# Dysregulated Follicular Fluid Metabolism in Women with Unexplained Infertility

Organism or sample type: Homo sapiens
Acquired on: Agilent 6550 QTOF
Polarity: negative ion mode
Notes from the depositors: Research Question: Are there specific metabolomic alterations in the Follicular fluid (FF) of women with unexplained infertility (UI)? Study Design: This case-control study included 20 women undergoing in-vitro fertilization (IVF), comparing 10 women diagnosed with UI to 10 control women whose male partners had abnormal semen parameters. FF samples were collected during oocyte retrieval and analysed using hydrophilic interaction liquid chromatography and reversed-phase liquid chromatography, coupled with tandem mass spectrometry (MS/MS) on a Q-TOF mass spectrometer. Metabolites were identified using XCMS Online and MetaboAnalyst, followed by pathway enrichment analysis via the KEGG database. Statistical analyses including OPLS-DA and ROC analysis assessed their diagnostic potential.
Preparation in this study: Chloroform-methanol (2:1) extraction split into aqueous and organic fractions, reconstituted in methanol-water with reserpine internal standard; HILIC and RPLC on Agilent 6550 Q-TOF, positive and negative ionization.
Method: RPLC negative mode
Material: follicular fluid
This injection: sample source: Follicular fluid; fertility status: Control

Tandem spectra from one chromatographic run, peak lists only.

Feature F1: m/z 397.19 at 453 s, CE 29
182.43 = 54; 225.07 = 43; 233.00 = 56; 272.95 = 39; 290.93 = 39; 300.96 = 48; 314.97 = 43; 360.97 = 43; 376.96 = 43; 397.19 = 999

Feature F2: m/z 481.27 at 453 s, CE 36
113.01 = 377; 115.07 = 192; 154.99 = 163; 199.15 = 171; 199.17 = 171; 331.22 = 389; 386.30 = 143; 399.29 = 430; 400.29 = 185; 448.30 = 999

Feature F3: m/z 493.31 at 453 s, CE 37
113.02 = 149; 115.07 = 706; 116.08 = 80; 225.22 = 97; 271.22 = 303; 331.22 = 999; 332.22 = 141; 399.28 = 881; 400.23 = 133; 400.29 = 285

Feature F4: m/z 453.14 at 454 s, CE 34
278.98 = 45; 290.98 = 68; 326.98 = 43; 328.98 = 58; 395.18 = 999; 396.12 = 74; 396.19 = 220; 397.19 = 327; 398.20 = 80; 399.21 = 74

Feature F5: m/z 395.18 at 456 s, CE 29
122.06 = 23; 167.10 = 37; 167.58 = 65; 171.54 = 46; 238.94 = 30; 262.95 = 23; 318.99 = 35; 320.22 = 22; 330.99 = 25; 395.18 = 999

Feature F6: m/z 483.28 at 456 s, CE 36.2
115.07 = 371; 155.47 = 371; 204.97 = 204; 276.02 = 186; 381.16 = 249; 399.28 = 496; 448.24 = 283; 448.30 = 999; 449.27 = 164; 449.30 = 251

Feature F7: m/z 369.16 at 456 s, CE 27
132.99 = 21; 193.97 = 25; 213.94 = 19; 216.95 = 37; 242.98 = 20; 244.96 = 30; 246.88 = 30; 264.95 = 18; 267.11 = 27; 369.16 = 999

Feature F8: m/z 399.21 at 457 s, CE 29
204.98 = 31; 207.98 = 28; 234.99 = 26; 254.95 = 39; 318.98 = 36; 338.96 = 26; 340.94 = 26; 340.97 = 87; 399.21 = 999; 399.28 = 76

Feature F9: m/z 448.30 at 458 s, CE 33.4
113.01 = 41; 135.00 = 36; 227.18 = 48; 227.20 = 66; 260.99 = 37; 309.98 = 31; 384.28 = 36; 386.30 = 101; 387.31 = 82; 448.30 = 999

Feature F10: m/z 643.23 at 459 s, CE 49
110.90 = 668; 154.99 = 637; 155.01 = 583; 162.82 = 800; 193.01 = 630; 214.99 = 999; 282.97 = 572; 348.98 = 739; 380.99 = 691; 392.93 = 665

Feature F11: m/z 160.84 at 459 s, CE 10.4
101.00 = 60; 119.01 = 72; 127.87 = 84; 143.85 = 234; 160.81 = 999; 160.84 = 671

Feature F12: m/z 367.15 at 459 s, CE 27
232.94 = 70; 243.17 = 75; 244.98 = 72; 264.99 = 60; 282.94 = 70; 313.14 = 107; 318.99 = 78; 340.97 = 59; 366.97 = 85; 367.15 = 999
